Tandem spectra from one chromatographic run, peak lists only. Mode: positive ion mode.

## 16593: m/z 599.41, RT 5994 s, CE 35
196.99 55
209.19 71
211.23 57
233.29 77
235.18 67
247.12 65
249.26 54
262.94 62
277.30 93
287.37 63
289.31 83
291.20 61
299.36 69
311.11 77
317.28 85
323.45 63
331.26 67
343.33 59
365.19 112
375.20 82
377.23 298
379.35 92
383.48 57
389.33 63
391.15 75
413.42 135
417.41 195
423.52 53
431.41 159
459.34 110
499.43 77
515.46 58
541.39 423
557.45 150
563.46 152
581.35 999

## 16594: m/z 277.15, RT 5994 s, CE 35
145.02 27
147.04 33
189.03 999

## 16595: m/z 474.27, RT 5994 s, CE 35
180.84 15
189.02 71
190.08 29
191.16 16
209.05 17
211.44 21
255.97 16
268.32 10
271.95 14
277.04 999
278.04 371
279.13 732
285.13 11
297.33 17
310.58 20
311.31 12
314.37 12
358.40 14
365.15 11
366.75 213
367.88 179
368.82 417
384.43 15
388.45 15
399.19 16
413.49 16
417.38 26
432.15 17
438.50 17
439.39 33
440.86 454
457.66 185
458.27 307
458.88 653
459.92 14

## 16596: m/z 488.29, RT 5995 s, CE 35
147.09 16
189.02 331
277.06 999
309.02 60
366.57 26
367.20 11
438.77 55

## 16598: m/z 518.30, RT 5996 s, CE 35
189.11 17
191.10 13
233.02 63
265.07 88
296.30 12
309.02 58
321.04 999
351.10 12
352.75 57
410.16 16
481.93 24
482.78 479
500.13 46
500.79 53

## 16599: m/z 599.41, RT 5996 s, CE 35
209.21 107
221.13 107
249.22 110
261.09 77
277.11 71
287.15 119
299.28 78
301.28 71
315.20 64
319.29 91
321.31 58
351.39 91
353.39 57
355.27 64
363.30 65
365.33 111
371.40 60
373.31 72
375.33 79
377.31 319
379.25 121
383.30 69
391.19 94
399.32 64
413.27 77
417.35 228
431.34 192
459.44 149
499.41 92
515.51 85
523.46 108
539.57 86
541.35 216
557.49 147
563.41 220
581.37 999

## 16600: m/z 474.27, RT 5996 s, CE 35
189.05 39
190.35 46
251.90 11
255.24 14
269.33 13
272.22 18
277.06 999
278.23 460
279.14 576
310.29 15
311.01 46
335.20 18
352.45 11
365.89 34
366.76 175
367.77 108
368.81 495
373.31 11
375.38 11
392.68 14
395.11 19
400.34 14
440.24 131
440.96 396
448.50 17
456.33 14
457.57 202
458.75 807
460.46 36

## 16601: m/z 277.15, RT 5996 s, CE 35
144.95 28
146.91 38
189.08 999

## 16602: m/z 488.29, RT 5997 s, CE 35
146.94 17
189.01 285
276.98 999
308.96 41
366.83 37
438.79 65

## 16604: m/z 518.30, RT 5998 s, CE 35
189.03 15
191.06 24
232.97 51
264.88 105
276.98 11
309.05 64
321.02 999
350.99 26
352.85 82
410.67 13
482.12 81
482.92 490
499.82 32
500.90 85

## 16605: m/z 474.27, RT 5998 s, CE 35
179.44 13
188.99 95
191.06 11
254.03 13
277.02 999
278.17 340
279.13 513
282.48 10
283.19 12
297.25 16
311.05 53
330.38 13
366.47 103
367.27 77
368.14 138
368.86 325
375.33 16
377.44 21
388.20 11
405.44 10
415.45 10
417.79 26
430.30 15
432.19 13
438.94 12
439.85 63
440.96 419
457.63 243
458.73 619
459.46 17
460.20 36

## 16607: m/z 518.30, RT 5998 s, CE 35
189.12 31
191.07 10
232.99 40
233.97 36
235.04 14
264.88 96
265.96 127
268.34 46
271.09 52
277.11 14
277.94 15
296.43 39
297.27 20
309.01 50
310.05 101
321.02 957
322.06 999
351.25 10
351.92 21
352.75 35
353.73 77
410.64 31
411.69 31
433.08 12
441.86 15
459.41 13
482.28 25
483.21 284
483.97 768
500.19 16
501.23 160
502.10 37

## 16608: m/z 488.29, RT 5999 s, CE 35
147.05 25
189.09 310
277.00 999
309.10 47
366.97 28
438.75 60

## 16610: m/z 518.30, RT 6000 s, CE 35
189.09 17
191.05 16
232.96 42
265.06 104
296.38 22
309.11 79
321.08 999
350.89 16
352.75 61
410.19 23
481.07 11
482.26 124
482.88 391
499.48 16
500.62 85

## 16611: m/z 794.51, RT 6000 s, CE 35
365.09 118
436.09 36
447.45 39
461.94 32
463.39 39
469.16 39
472.98 111
489.18 43
499.38 66
515.39 37
517.09 253
521.26 37
541.45 40
563.75 75
579.44 101
597.35 999
597.99 153
608.22 42
627.56 59
661.30 128
678.37 87
681.90 40
689.87 61
705.60 49
716.64 51
720.23 76
731.48 75
733.47 60
734.81 49
741.29 155
744.46 33
747.15 42
759.42 343
775.46 98
776.67 168
777.59 34

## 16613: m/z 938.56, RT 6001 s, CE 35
341.49 77
401.58 128
417.09 635
418.22 280
424.22 311
431.15 202
434.19 427
447.39 84
565.33 98
575.36 154
582.28 75
593.52 452
610.64 265
631.57 225
676.89 163
699.60 149
703.42 86
721.21 420
734.67 57
739.59 142
824.44 70
864.69 63
867.12 70
879.35 125
885.22 303
890.55 189
903.26 999
920.82 301

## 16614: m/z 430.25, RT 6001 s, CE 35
128.11 198
165.16 299
175.14 123
183.26 126
205.09 141
212.13 169
231.21 161
235.23 149
236.29 171
241.17 107
258.48 98
259.28 125
262.01 144
275.15 162
285.93 98
289.33 216
295.20 387
316.51 153
323.08 125
341.32 349
342.14 427
345.11 107
346.19 107
349.26 198
349.99 171
353.67 277
359.58 337
374.41 217
380.23 231
389.59 271
393.56 374
394.20 125
398.17 162
402.21 188
411.21 999
412.26 778

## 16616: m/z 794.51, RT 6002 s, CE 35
221.22 25
267.17 25
291.33 64
307.25 27
353.22 27
365.45 62
466.12 28
485.82 22
499.57 41
513.32 24
515.38 22
517.30 159
545.10 23
562.80 23
575.37 29
589.58 22
597.42 999
615.52 71
621.27 22
642.49 28
643.31 57
648.10 22
661.49 189
678.72 69
694.58 26
711.25 24
729.21 24
733.56 35
734.51 35
735.31 42
736.87 30
741.43 55
759.14 260
759.80 147
776.39 24
777.14 54

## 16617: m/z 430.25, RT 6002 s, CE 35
131.02 150
153.92 215
165.14 210
168.17 113
190.39 209
211.05 234
217.47 124
218.96 175
225.11 150
243.30 375
246.17 201
259.64 124
286.04 150
292.64 172
299.31 516
307.01 428
312.30 99
315.25 278
316.37 240
322.77 158
324.50 278
342.21 868
354.14 215
355.29 722
358.98 166
370.20 235
372.30 342
385.82 150
387.05 999
388.05 214
399.34 570
411.19 869
412.37 827
413.27 342
414.61 99

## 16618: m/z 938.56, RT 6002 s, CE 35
378.70 62
417.26 702
418.48 73
429.61 60
430.76 487
431.99 101
433.40 225
449.12 82
557.55 73
575.33 132
651.21 50
657.18 113
669.43 160
684.31 148
722.22 106
734.50 85
739.46 65
746.15 68
774.45 91
840.27 72
885.42 108
903.22 999
903.86 78
920.17 289
938.72 181

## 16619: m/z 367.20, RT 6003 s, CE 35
108.88 151
119.13 38
142.94 52
171.21 136
187.20 52
189.10 47
204.23 39
206.98 43
209.17 56
226.65 145
227.42 74
228.29 78
233.43 99
239.11 47
259.25 39
279.00 199
279.95 52
289.03 90
296.38 34
297.03 52
299.26 47
309.43 83
322.36 47
324.26 168
331.79 52
339.02 107
349.15 999
350.11 210

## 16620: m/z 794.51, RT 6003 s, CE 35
275.20 200
369.37 213
407.48 210
409.26 147
436.36 167
442.13 179
444.55 213
467.55 148
505.30 359
516.91 140
517.87 496
537.21 255
559.33 244
561.50 303
579.07 140
581.34 318
595.39 190
598.45 961
605.13 247
615.75 189
626.23 234
627.27 173
645.45 230
659.49 175
679.91 261
681.50 261
687.41 140
697.87 193
704.06 229
715.43 247
735.27 228
737.58 217
742.26 238
759.96 322
763.46 272
777.46 999

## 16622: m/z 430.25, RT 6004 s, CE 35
137.74 138
145.03 249
147.06 164
149.19 268
176.29 151
202.83 190
205.18 229
207.13 158
209.24 304
211.32 332
213.11 164
220.15 461
233.57 216
238.25 201
255.16 138
261.57 216
269.07 113
289.39 494
304.10 177
310.17 242
323.16 160
340.47 408
341.09 178
341.96 503
359.43 127
360.51 352
366.37 282
371.21 390
388.35 178
401.70 367
412.47 999
413.47 236

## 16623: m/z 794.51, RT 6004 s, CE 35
255.28 37
307.22 81
365.15 65
382.06 40
428.31 46
429.38 48
443.19 30
498.69 39
509.34 28
517.31 122
521.27 40
527.19 38
531.30 37
539.24 44
556.71 38
579.58 59
581.26 30
597.42 999
615.07 54
635.46 49
660.44 37
661.45 64
675.40 41
678.66 38
679.43 48
705.89 40
723.17 41
733.73 39
735.50 35
741.33 109
747.77 33
758.89 226
759.59 155
761.83 36
775.61 58
776.68 134

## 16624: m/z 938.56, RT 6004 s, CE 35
277.22 175
362.17 235
417.18 999
418.40 172
431.84 200
448.32 125
457.34 242
470.94 71
487.42 85
497.07 60
645.37 71
647.80 66
655.63 91
668.96 88
685.43 201
686.66 98
903.53 95
907.83 292
919.99 58

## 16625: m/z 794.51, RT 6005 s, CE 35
334.98 296
349.05 250
361.27 332
379.23 379
387.28 479
399.02 350
401.63 290
403.23 472
445.39 328
481.31 583
505.54 294
562.78 241
585.52 439
589.12 320
597.40 999
598.65 860
607.16 330
633.48 559
639.12 260
642.74 422
643.63 254
649.46 244
661.45 280
665.37 343
679.21 400
683.67 632
705.71 319
721.76 302
735.48 262
736.76 327
737.47 245
741.74 263
751.30 533
763.62 719
777.41 834
778.21 500

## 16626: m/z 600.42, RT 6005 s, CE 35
171.08 94
178.00 111
181.11 129
195.11 105
201.04 86
209.22 183
211.03 94
220.99 102
223.09 141
234.19 176
237.31 91
247.28 87
249.31 180
251.16 110
299.29 147
302.51 94
315.39 99
353.30 85
362.22 132
363.27 422
365.34 130
378.29 95
415.40 85
429.33 85
500.48 107
508.56 85
539.27 112
542.35 150
557.35 332
558.48 87
564.48 110
565.26 123
567.42 184
572.49 136
582.36 999
585.34 181

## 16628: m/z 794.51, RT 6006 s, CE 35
222.14 435
281.27 405
287.02 232
295.26 228
320.30 245
326.77 249
361.28 320
381.19 308
403.57 285
405.34 230
431.14 331
443.21 245
467.36 315
475.55 760
483.49 214
515.09 325
542.34 245
544.70 310
578.34 211
579.30 999
581.30 568
595.46 222
598.87 559
605.40 346
606.43 219
613.48 473
615.59 263
661.79 789
665.48 314
677.67 362
721.34 501
737.31 285
761.20 247
763.45 409
777.21 594
778.42 420

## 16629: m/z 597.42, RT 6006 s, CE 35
195.22 132
196.82 124
209.13 276
221.26 132
223.14 122
234.11 317
237.27 222
247.09 103
251.05 173
265.22 246
281.31 168
283.17 101
293.09 144
299.29 175
315.25 106
335.21 148
340.39 111
345.35 110
362.51 244
363.35 297
378.15 148
411.23 127
415.44 108
431.53 131
447.26 112
488.94 101
500.35 127
514.33 107
542.25 300
549.50 187
557.27 265
558.53 250
564.53 240
581.80 284
582.47 999
585.56 295

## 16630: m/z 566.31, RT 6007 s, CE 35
199.15 36
271.13 695
272.15 999
281.42 204
282.44 44
295.38 38
309.52 210
310.52 103
314.10 39
318.15 47
321.39 69
327.04 118
343.69 71
361.32 57
362.24 41
364.16 48
382.15 55
403.89 36
418.90 46
427.43 54
433.26 295
434.12 546
463.29 46
469.41 49
470.31 71
478.48 45
481.50 43
491.35 38
507.33 45
529.29 53
530.73 71
546.69 37
547.36 269
548.39 270
549.30 145
566.40 83

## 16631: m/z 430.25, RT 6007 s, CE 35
168.91 117
181.04 181
191.40 135
209.14 110
212.93 84
215.33 143
228.93 121
241.51 58
245.21 292
267.14 150
271.21 250
274.27 71
277.17 174
318.82 77
323.69 110
331.46 57
340.41 150
341.37 84
342.90 999
354.55 90
371.42 130
372.73 130
373.47 117
375.44 213
384.76 84
385.61 147
388.56 331
390.32 84
395.30 362
397.31 77
399.27 110
401.13 240
403.15 317
413.31 860
414.90 71
416.37 285

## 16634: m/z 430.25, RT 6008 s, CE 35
165.23 46
169.03 70
207.37 102
208.24 144
224.99 39
229.85 88
233.05 113
234.27 50
239.27 48
271.16 119
277.39 233
280.44 70
297.20 41
305.59 64
311.55 93
312.36 132
315.21 78
322.71 114
324.10 172
331.62 60
339.28 170
340.41 107
342.95 257
344.15 42
357.40 318
358.53 163
385.34 75
394.91 91
395.53 215
399.30 84
401.00 97
407.22 88
412.28 80
413.35 999
414.59 75
417.24 144

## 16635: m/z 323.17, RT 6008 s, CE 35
134.97 37
169.23 23
178.98 11
186.97 14
191.15 35
197.19 15
215.10 12
223.14 10
224.94 13
233.15 999
237.11 12
240.31 24
241.20 12
243.31 13
247.33 31
251.30 18
253.09 49
255.27 12
259.30 14
263.15 11
265.14 57
267.26 14
277.19 31
281.01 76
295.30 12
296.13 19
304.16 12
305.34 166
308.24 32
309.25 15
323.37 14

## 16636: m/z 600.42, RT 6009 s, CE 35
169.20 63
197.13 61
234.20 195
235.07 71
269.38 63
270.41 102
271.40 93
274.26 108
275.36 72
283.26 62
291.31 70
292.23 151
293.38 119
296.99 87
300.35 62
311.22 138
331.42 62
338.23 96
363.34 233
374.30 110
378.55 160
384.40 98
385.45 99
410.30 100
411.32 135
428.36 93
447.40 105
506.47 83
516.27 116
522.28 67
542.47 283
557.17 195
564.66 211
572.43 77
582.50 999
585.43 148

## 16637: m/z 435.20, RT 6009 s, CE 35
141.08 83
157.14 109
211.07 105
214.98 59
229.97 68
239.24 138
240.93 81
243.34 120
260.27 67
261.31 76
263.30 71
273.27 181
277.90 69
279.33 50
291.30 122
297.58 196
307.06 90
308.31 72
324.67 134
326.78 246
336.30 50
349.20 108
351.02 85
361.06 86
365.41 87
374.52 55
375.18 116
377.17 307
377.99 122
391.24 237
398.48 285
400.24 86
407.42 87
416.44 309
417.31 999
418.65 50

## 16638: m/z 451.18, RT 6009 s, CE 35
170.98 65
182.03 63
189.21 72
199.80 80
257.06 85
262.32 77
267.21 78
279.15 165
283.00 92
287.22 75
293.05 90
295.80 67
296.51 81
304.90 85
307.34 144
309.20 67
319.20 68
321.30 99
335.17 106
337.58 95
349.15 178
350.36 91
362.40 70
363.30 314
376.09 144
377.21 230
391.23 593
392.85 582
393.46 128
407.37 120
414.51 63
419.34 69
421.76 71
432.54 233
433.37 999
450.79 80

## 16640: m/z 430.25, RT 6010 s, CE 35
134.95 46
140.76 43
147.90 39
161.27 75
169.12 36
178.98 112
180.98 195
188.87 46
192.01 36
233.29 102
248.97 61
253.26 70
261.20 152
263.44 36
271.17 75
278.20 83
311.10 119
312.50 63
323.87 133
333.40 95
340.52 115
341.32 67
342.12 52
343.06 377
345.15 44
346.98 52
359.12 39
361.28 49
369.26 90
373.14 161
385.36 103
394.15 36
395.21 332
412.24 233
413.34 999
414.28 65

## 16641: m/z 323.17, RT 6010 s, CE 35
131.17 12
146.94 18
154.72 10
162.89 42
187.26 14
191.07 21
199.11 24
201.29 17
203.29 11
204.67 13
225.30 11
233.03 999
239.05 40
247.50 12
251.20 12
253.12 19
259.21 18
261.19 10
263.24 12
265.18 29
267.20 34
277.34 12
278.51 11
281.30 32
305.25 145
308.23 20
309.20 15
323.19 23

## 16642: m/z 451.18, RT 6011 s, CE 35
137.08 94
154.62 84
171.16 94
195.01 124
206.06 87
207.26 92
249.03 125
259.19 120
264.55 87
265.26 83
267.00 190
289.43 174
290.66 112
305.22 90
321.22 101
331.12 150
333.53 138
335.38 105
337.51 105
338.31 147
349.41 255
358.26 183
363.23 149
365.27 153
377.35 328
389.41 96
390.45 308
391.25 310
393.23 730
409.09 99
415.23 118
419.34 97
432.56 999
433.31 953
434.07 115
451.02 106

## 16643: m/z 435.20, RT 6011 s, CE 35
163.01 129
173.19 138
193.06 71
203.03 72
225.12 71
233.09 84
235.81 74
238.23 96
265.33 71
273.28 128
274.12 127
300.50 79
303.23 109
307.06 107
329.50 106
345.27 153
347.32 86
349.12 201
350.44 124
351.23 388
352.71 71
355.65 162
366.37 91
367.16 72
372.29 86
375.18 191
377.39 154
388.35 62
389.19 162
390.33 96
391.74 166
398.88 420
406.19 152
416.50 333
417.45 999
419.47 209

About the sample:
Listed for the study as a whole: Petroselinum crispum, blank sample
MS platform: LTQ-FT (Thermo Fisher Scientific)
Sample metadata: organism: Petroselinum crispum; treatment: greenhouse grown, 15N labeled; tissue: shoot; cultivar: Paramount
Data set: LC-MS analysis of parsley
